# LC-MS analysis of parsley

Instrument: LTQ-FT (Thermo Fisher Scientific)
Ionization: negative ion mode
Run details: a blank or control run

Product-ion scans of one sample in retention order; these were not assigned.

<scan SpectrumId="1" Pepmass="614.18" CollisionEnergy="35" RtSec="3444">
<x>385.94 499.33 517.94 523.84 567.96 568.90 570.02 578.23 583.58 595.52 596.42 614.05</x>
<intensity>12 28 19 54 100 52 33 42 88 26 69 77</intensity>
</scan>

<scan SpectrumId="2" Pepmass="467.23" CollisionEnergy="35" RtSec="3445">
<x>240.87 349.04 367.93 394.79 403.25 421.42 423.44 431.11 431.95 444.99 448.68 449.46 450.33 451.35</x>
<intensity>13 16 47 14 19 100 16 29 16 35 68 65 18 20</intensity>
</scan>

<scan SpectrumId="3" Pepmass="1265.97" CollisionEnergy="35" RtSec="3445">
<x>906.35 1105.85 1206.14 1244.77</x>
<intensity>100 92 25 22</intensity>
</scan>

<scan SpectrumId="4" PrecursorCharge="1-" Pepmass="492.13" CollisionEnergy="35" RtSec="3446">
<x>300.03 395.77 402.19 406.94 445.47 446.41 454.25 455.60 456.39 473.36 474.60 475.41</x>
<intensity>3 5 4 13 58 23 46 43 100 5 19 3</intensity>
</scan>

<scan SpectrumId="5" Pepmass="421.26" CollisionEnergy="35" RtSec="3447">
<x>160.92 317.33 339.35 343.68 357.38 375.21 384.25 385.67 386.33 401.42 403.08 406.23 411.95 419.09</x>
<intensity>10 9 14 9 100 79 24 29 14 12 54 10 12 8</intensity>
</scan>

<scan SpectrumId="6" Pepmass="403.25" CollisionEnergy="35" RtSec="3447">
<x>261.23 307.07 310.97 312.09 313.20 339.16 353.52 357.21 358.01 358.88 365.76 367.34 375.19 385.18</x>
<intensity>21 26 7 8 6 53 8 100 9 9 11 6 15 64</intensity>
</scan>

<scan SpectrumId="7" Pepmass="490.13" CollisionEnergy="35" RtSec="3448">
<x>443.73 444.54 454.24 471.56 472.38 481.39</x>
<intensity>8 11 100 4 7 7</intensity>
</scan>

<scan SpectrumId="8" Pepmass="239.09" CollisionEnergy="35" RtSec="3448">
<x>82.84 126.90 135.18 151.06 167.23 171.06 193.23 195.07 202.88 211.21 218.97 221.24 222.65 223.28</x>
<intensity>36 8 4 73 6 6 4 100 10 12 3 23 7 12</intensity>
</scan>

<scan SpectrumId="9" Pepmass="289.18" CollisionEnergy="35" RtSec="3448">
<x>271.21</x>
<intensity>100</intensity>
</scan>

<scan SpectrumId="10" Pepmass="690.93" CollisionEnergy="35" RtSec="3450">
<x>424.46 580.94 643.25 644.71 650.81 654.34 658.19 672.13 690.67</x>
<intensity>16 22 17 100 6 39 17 16 67</intensity>
</scan>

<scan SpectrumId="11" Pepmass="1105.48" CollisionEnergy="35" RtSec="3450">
<x>825.03 838.75 994.34 1086.19 1087.43</x>
<intensity>65 100 60 66 97</intensity>
</scan>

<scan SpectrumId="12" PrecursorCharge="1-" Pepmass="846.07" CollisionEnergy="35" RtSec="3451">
<x>548.36 699.62 747.88 799.60 802.99 814.13 822.79 826.91 827.79 840.86</x>
<intensity>72 28 52 8 43 69 23 69 45 100</intensity>
</scan>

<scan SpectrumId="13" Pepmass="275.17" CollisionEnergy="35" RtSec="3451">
<x>257.17 259.25</x>
<intensity>100 4</intensity>
</scan>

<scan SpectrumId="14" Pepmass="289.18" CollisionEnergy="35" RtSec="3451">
<x>227.29 271.22</x>
<intensity>3 100</intensity>
</scan>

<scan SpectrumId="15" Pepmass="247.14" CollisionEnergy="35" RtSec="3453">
<x>229.22</x>
<intensity>100</intensity>
</scan>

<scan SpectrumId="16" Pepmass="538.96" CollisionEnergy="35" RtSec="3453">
<x>280.93 431.17 493.01 520.62</x>
<intensity>4 100 6 7</intensity>
</scan>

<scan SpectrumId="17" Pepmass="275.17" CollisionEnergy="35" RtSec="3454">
<x>257.15 259.36</x>
<intensity>100 3</intensity>
</scan>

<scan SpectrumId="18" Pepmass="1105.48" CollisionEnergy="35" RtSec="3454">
<x>983.70 1022.69 1061.14 1083.98</x>
<intensity>91 38 46 100</intensity>
</scan>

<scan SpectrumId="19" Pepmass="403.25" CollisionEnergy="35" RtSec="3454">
<x>261.32 307.10 311.20 339.42 343.35 357.13 359.15 360.05 366.82 367.53 374.54 385.26 395.12 403.05</x>
<intensity>22 33 16 59 38 100 30 14 20 33 22 74 22 12</intensity>
</scan>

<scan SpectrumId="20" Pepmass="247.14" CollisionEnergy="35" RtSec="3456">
<x>229.13</x>
<intensity>100</intensity>
</scan>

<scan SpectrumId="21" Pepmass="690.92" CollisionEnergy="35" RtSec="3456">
<x>445.44 491.23 593.38 623.58 626.82 628.27 631.02 644.29 645.00 652.17 654.55 672.54 673.38 682.13</x>
<intensity>3 5 3 36 25 4 12 24 36 8 32 100 4 4</intensity>
</scan>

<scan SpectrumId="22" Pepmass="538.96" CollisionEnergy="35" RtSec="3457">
<x>431.13 443.53 492.60 521.19</x>
<intensity>100 6 6 4</intensity>
</scan>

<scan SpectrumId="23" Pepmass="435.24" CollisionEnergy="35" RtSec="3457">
<x>261.21 289.07 321.44 339.47 343.48 371.00 373.25 374.00 389.13 391.20 391.90 399.20 416.93 417.54</x>
<intensity>7 18 14 7 10 18 14 15 100 8 14 15 34 8</intensity>
</scan>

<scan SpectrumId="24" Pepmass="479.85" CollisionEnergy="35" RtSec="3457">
<x>267.30 279.14 380.18 383.08 384.14 401.33 433.26 433.89 435.29 442.53 443.30 447.32 461.24 462.06</x>
<intensity>50 41 44 72 39 42 38 70 47 100 57 38 69 54</intensity>
</scan>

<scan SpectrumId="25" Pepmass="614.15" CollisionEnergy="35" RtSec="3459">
<x>248.09 360.19 458.20 492.58 516.23 552.32 553.05 567.87 578.03 587.67 595.73 597.12 604.88 605.53</x>
<intensity>22 24 48 55 24 70 22 44 38 35 50 39 100 36</intensity>
</scan>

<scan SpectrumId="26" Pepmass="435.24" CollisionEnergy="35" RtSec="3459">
<x>243.18 289.13 342.84 353.16 371.41 386.49 389.28 397.34 399.01 400.22 416.01 417.19 418.01 426.48</x>
<intensity>18 18 12 33 43 23 91 12 26 16 18 100 13 26</intensity>
</scan>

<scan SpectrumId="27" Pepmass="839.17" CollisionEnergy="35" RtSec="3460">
<x>463.07 502.78 663.10 676.52 687.48 720.13 731.48 746.56 753.88 775.01 777.54 795.26 802.76 821.00</x>
<intensity>19 23 17 54 35 21 23 100 31 35 72 22 32 95</intensity>
</scan>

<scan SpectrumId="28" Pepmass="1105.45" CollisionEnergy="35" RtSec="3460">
<x>800.77 1003.82 1048.29 1083.86 1086.01 1086.73 1105.06</x>
<intensity>19 18 100 29 14 57 45</intensity>
</scan>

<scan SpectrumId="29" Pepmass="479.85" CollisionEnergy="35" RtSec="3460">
<x>336.11 350.96 362.81 415.99 433.51 434.20 435.72 436.34 441.17 443.01 444.20 461.47 463.04 471.39</x>
<intensity>18 18 22 80 100 62 21 22 40 67 55 82 30 59</intensity>
</scan>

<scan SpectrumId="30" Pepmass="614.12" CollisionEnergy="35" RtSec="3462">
<x>504.92 517.58 518.38 523.71 541.89 544.15 550.11 552.85 567.91 572.07 578.20 585.08 596.07 597.55</x>
<intensity>37 58 30 17 11 20 11 21 86 15 40 20 100 45</intensity>
</scan>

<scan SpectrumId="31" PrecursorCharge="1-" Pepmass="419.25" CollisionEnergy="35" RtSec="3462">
<x>267.40 305.32 326.91 355.13 373.37 375.23 376.65 381.38 383.36 384.19 390.49 401.08 403.15 413.38</x>
<intensity>6 9 8 70 100 12 7 9 12 12 5 33 12 4</intensity>
</scan>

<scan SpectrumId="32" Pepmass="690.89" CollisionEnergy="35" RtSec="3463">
<x>427.45 534.87 591.48 624.75 644.76 653.40 655.09 658.88 663.52 667.88 672.72 673.77 681.70 690.76</x>
<intensity>5 6 36 19 100 9 14 16 25 33 51 40 23 31</intensity>
</scan>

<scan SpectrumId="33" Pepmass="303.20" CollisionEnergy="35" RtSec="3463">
<x>241.16 256.99 267.20 285.22</x>
<intensity>7 7 7 100</intensity>
</scan>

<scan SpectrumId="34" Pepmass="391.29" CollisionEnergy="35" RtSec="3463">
<x>155.92 225.22 301.22 311.16 322.95 327.32 333.88 344.71 345.35 347.26 356.12 371.15 373.07 373.92</x>
<intensity>5 9 5 7 9 28 5 9 100 11 11 7 43 12</intensity>
</scan>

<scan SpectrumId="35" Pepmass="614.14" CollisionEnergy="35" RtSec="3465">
<x>261.36 310.90 513.24 550.96 565.55 567.68 568.84 571.27 590.86 598.69 600.14 612.03</x>
<intensity>26 32 80 59 92 100 39 69 18 35 14 100</intensity>
</scan>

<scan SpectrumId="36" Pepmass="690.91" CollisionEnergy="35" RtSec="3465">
<x>410.68 533.24 549.05 601.05 632.64 643.78 644.84 647.18 655.09 656.87 668.26 670.04 673.06 681.96</x>
<intensity>25 32 25 29 100 22 18 46 32 18 38 21 70 43</intensity>
</scan>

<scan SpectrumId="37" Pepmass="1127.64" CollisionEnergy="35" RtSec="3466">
<x>1105.19 1110.15 1127.31</x>
<intensity>100 12 22</intensity>
</scan>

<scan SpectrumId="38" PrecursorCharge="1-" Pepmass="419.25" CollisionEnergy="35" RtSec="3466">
<x>164.01 259.32 328.12 337.35 351.05 355.14 373.19 373.79 377.71 383.22 384.12 401.14 409.96 410.83</x>
<intensity>5 6 6 6 8 27 100 5 5 5 24 32 13 11</intensity>
</scan>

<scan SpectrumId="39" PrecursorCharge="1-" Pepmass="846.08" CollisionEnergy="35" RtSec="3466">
<x>336.60 707.86 721.25 771.99 776.94 782.79 799.85 800.50 809.66 825.96 826.98 836.65</x>
<intensity>33 25 47 100 20 20 99 67 26 10 55 58</intensity>
</scan>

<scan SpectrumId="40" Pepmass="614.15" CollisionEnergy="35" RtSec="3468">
<x>337.42 442.08 500.39 521.64 530.99 535.69 552.12 557.78 560.31 567.49 578.02 584.09 585.70 595.81</x>
<intensity>39 10 57 17 15 7 14 44 7 100 18 8 32 22</intensity>
</scan>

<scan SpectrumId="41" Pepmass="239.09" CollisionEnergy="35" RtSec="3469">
<x>82.95 92.65 151.00 157.05 195.04 197.19 201.04 201.91 221.18 221.83 223.16</x>
<intensity>28 3 100 6 65 5 3 3 9 3 20</intensity>
</scan>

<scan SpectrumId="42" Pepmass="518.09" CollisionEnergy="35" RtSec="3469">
<x>276.31 362.34 423.32 431.86 445.94 450.05 454.55 455.32 472.14 474.19 482.18 500.10 501.03 508.69</x>
<intensity>9 5 10 8 6 41 30 13 32 55 100 18 8 35</intensity>
</scan>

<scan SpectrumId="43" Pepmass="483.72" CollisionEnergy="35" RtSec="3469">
<x>255.42 347.01 388.01 415.48 436.94 438.11 446.89 448.41 450.05 452.94 462.87 465.07 465.98 468.93</x>
<intensity>27 23 17 38 44 21 34 100 25 22 20 42 94 24</intensity>
</scan>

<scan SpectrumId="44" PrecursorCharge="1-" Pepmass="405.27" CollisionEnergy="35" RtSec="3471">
<x>309.12 310.94 341.41 359.25 361.14 361.98 369.40 370.12 387.40 391.16</x>
<intensity>12 3 20 100 3 5 3 13 6 3</intensity>
</scan>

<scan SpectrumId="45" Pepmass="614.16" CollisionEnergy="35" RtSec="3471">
<x>317.03 454.58 512.92 524.09 531.00 557.14 567.22 568.07 570.05 576.85 578.51 595.23 596.01 597.26</x>
<intensity>73 35 68 52 37 25 40 61 37 71 100 38 98 30</intensity>
</scan>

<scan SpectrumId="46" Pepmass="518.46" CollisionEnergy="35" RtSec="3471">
<x>423.00 424.93 439.41 445.34 446.24 455.27 472.56 475.11 480.39 482.30 483.22 499.90 501.38 503.68</x>
<intensity>14 15 9 10 11 11 23 24 9 100 32 24 12 21</intensity>
</scan>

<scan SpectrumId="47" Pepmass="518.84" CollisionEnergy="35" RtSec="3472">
<x>283.24 318.95 378.32 411.77 446.37 455.34 456.45 472.99 474.05 475.60 480.09 482.19 501.36 518.57</x>
<intensity>13 15 12 10 12 19 77 54 14 11 18 100 44 24</intensity>
</scan>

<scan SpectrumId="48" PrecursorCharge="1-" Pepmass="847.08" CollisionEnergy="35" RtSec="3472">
<x>760.65 761.44 805.88 809.75 810.87 825.79 828.68 829.39</x>
<intensity>75 43 36 100 42 34 36 13</intensity>
</scan>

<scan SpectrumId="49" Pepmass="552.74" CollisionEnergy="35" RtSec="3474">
<x>201.82 203.93 221.85 387.97 456.20 479.55 506.49 507.33 508.05 508.96 516.33 532.99 535.05 552.70</x>
<intensity>17 48 60 16 69 15 19 27 26 13 18 15 100 13</intensity>
</scan>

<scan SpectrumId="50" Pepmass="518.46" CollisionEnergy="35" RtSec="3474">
<x>360.31 391.26 446.31 455.65 472.01 473.68 474.92 480.30 482.29 483.34 489.47 500.06 501.24 510.14</x>
<intensity>10 13 27 16 34 8 20 12 100 18 95 70 15 38</intensity>
</scan>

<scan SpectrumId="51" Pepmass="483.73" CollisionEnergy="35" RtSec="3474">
<x>339.42 378.61 388.34 393.10 418.87 429.14 437.15 438.51 439.47 440.12 448.11 448.97 465.08 465.89</x>
<intensity>26 18 26 32 42 24 94 64 31 25 100 20 59 89</intensity>
</scan>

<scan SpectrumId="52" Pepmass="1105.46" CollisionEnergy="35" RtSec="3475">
<x>1038.82 1077.22 1085.73 1095.58 1103.11</x>
<intensity>91 42 30 100 22</intensity>
</scan>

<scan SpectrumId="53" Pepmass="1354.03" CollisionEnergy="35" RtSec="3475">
<x>1246.18</x>
<intensity>100</intensity>
</scan>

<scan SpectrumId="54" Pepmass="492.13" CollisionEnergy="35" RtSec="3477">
<x>395.14 397.28 407.10 432.27 445.48 446.51 448.30 454.27 455.38 456.28 474.12</x>
<intensity>10 4 20 4 38 8 4 30 38 100 11</intensity>
</scan>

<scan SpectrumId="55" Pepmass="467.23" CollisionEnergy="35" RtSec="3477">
<x>370.20 371.13 376.53 381.06 386.26 420.58 421.28 422.18 423.06 429.62 431.02 448.97 449.76 458.63</x>
<intensity>27 47 27 26 28 100 16 21 48 20 63 85 79 17</intensity>
</scan>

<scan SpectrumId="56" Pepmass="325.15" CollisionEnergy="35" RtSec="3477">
<x>169.00 182.94 184.09 225.30 229.23 230.21 250.87 261.12 262.86 267.08 279.10 281.15 283.00 307.24</x>
<intensity>8 53 18 10 18 10 19 11 12 10 77 69 20 100</intensity>
</scan>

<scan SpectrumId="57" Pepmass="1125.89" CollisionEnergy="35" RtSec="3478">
<x>827.63 1090.11 1125.95</x>
<intensity>30 100 26</intensity>
</scan>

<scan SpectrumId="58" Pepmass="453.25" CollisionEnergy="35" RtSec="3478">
<x>200.85 248.80 272.85 385.02 385.81 391.79 407.42 408.30 409.18 421.56 425.78 434.94 436.31 443.92</x>
<intensity>28 15 6 10 22 4 100 25 21 31 12 31 3 9</intensity>
</scan>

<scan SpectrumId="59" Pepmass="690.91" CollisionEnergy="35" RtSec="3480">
<x>247.94 488.45 546.24 581.02 594.12 623.38 626.75 643.93 644.78 647.11 655.09 672.51 673.13 673.93</x>
<intensity>52 35 81 33 67 48 74 81 75 51 68 59 100 36</intensity>
</scan>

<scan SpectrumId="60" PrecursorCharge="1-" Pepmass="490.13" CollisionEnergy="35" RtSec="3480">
<x>406.98 432.34 445.40 446.32 454.30 455.40 456.32 468.35 473.71 474.47 483.31</x>
<intensity>11 3 35 25 42 40 100 3 11 5 4</intensity>
</scan>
